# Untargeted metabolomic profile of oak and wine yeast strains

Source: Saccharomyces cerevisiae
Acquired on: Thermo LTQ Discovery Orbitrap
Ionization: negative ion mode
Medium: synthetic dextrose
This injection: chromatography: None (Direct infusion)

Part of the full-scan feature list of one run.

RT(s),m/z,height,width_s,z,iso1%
2,656.048,9.2e4,2,-,-
2,655.698,3.1e4,2,-,-
3,326.581,1.8e5,3,-,-
3,699.758,4.2e4,3,-,-
4,656.630,3.6e5,4,-,-
4,656.944,3.4e5,2,-,-
4,657.058,2.3e5,4,-,-
4,657.149,1.0e5,2,-,-
4,164.252,8.5e4,5,-,-
4,164.210,7.9e4,5,-,-
4,72.999,6.0e4,6,-,-
4,164.273,5.1e4,2,-,-
5,96.960,4.8e6,1,-,-
5,656.910,2.6e5,2,-,-
5,657.001,2.1e5,2,-,-
5,338.988,7.3e4,4,-,-
5,73.004,5.5e4,4,-,-
5,657.430,2.8e4,3,-,-
5,656.765,5.3e5,5,-,-
5,164.223,8.2e4,4,-,-
5,72.981,6.2e4,6,-,-
5,657.298,5.7e4,4,-,-
6,656.404,3.2e5,2,3,123
6,259.022,8.5e4,11,-,-
6,326.609,1.8e5,2,-,-
6,656.964,1.4e5,4,-,-
6,164.171,7.7e4,8,-,-
6,72.941,7.5e4,3,-,-
6,341.109,4.9e4,15,-,-
6,439.076,4.3e4,8,-,-
6,217.012,2.4e4,3,-,-
7,656.692,3.1e5,3,-,-
7,325.184,1.2e5,10,-,-
7,699.749,4.1e4,2,-,-
7,321.190,3.2e4,12,-,-
7,330.850,3.2e5,6,-,-
7,656.851,3.0e5,4,-,-
7,228.205,1.6e5,7,-,-
7,164.221,1.2e5,3,-,-
7,314.864,1.0e5,5,-,-
7,265.148,7.3e4,10,-,-
7,72.989,6.7e4,3,-,-
7,72.995,6.4e4,6,-,-
7,88.041,6.4e4,11,-,-
7,280.985,6.2e4,12,-,-
7,199.170,6.2e4,11,-,-
7,72.986,5.6e4,7,-,-
7,72.990,5.3e4,4,-,-
7,332.847,5.3e4,5,-,-
7,326.634,3.3e4,7,-,-
8,194.928,3.0e6,7,-,-
8,91.040,1.5e5,8,-,-
8,656.900,1.5e5,4,-,-
8,102.056,1.2e5,10,-,-
8,171.139,1.2e5,8,-,-
8,164.232,6.1e4,4,-,-
8,299.259,6.0e4,10,-,-
8,164.127,5.9e4,5,-,-
8,428.818,5.2e4,4,-,-
8,292.895,4.8e4,5,-,-
8,118.051,4.4e4,9,-,-
8,216.897,3.0e4,4,-,-
8,368.807,4.9e5,7,-,-
8,656.169,3.6e5,1,-,-
8,656.078,2.9e5,3,-,-
8,164.039,1.0e5,3,-,-
8,72.901,8.6e4,7,-,-
8,655.571,7.6e4,3,-,-
9,656.680,2.7e5,2,-,-
9,281.248,2.3e5,9,1,22
9,326.599,2.0e5,6,-,-
9,253.217,1.7e5,8,-,-
9,657.159,1.6e5,4,-,-
9,97.960,7.0e4,9,-,-
9,164.216,6.5e4,3,-,-
9,130.088,5.2e4,10,-,-
9,272.089,4.3e4,6,-,-
9,180.060,4.0e4,7,-,-
9,96.960,1.1e7,3,-,-
9,656.549,4.0e5,4,-,-
9,656.493,2.9e5,6,-,-
9,234.878,1.7e5,8,-,-
9,370.803,1.1e5,7,-,-
9,164.117,8.1e4,8,-,-
9,164.140,6.5e4,7,-,-
9,679.548,5.9e4,6,-,-
9,196.932,5.3e4,5,-,-
10,79.958,1.4e6,7,-,-
10,227.202,1.1e6,8,-,-
10,98.956,5.5e5,9,-,-
10,216.909,4.0e5,9,-,-
10,196.923,2.6e5,6,-,-
10,59.014,1.9e5,9,-,-
10,311.168,1.6e5,8,1,25
10,352.833,1.4e5,6,-,-
10,504.729,1.3e5,7,-,-
10,256.236,1.3e5,8,-,-
10,466.773,1.2e5,6,-,-
10,488.754,5.9e4,7,-,-
10,72.912,5.8e4,11,-,-
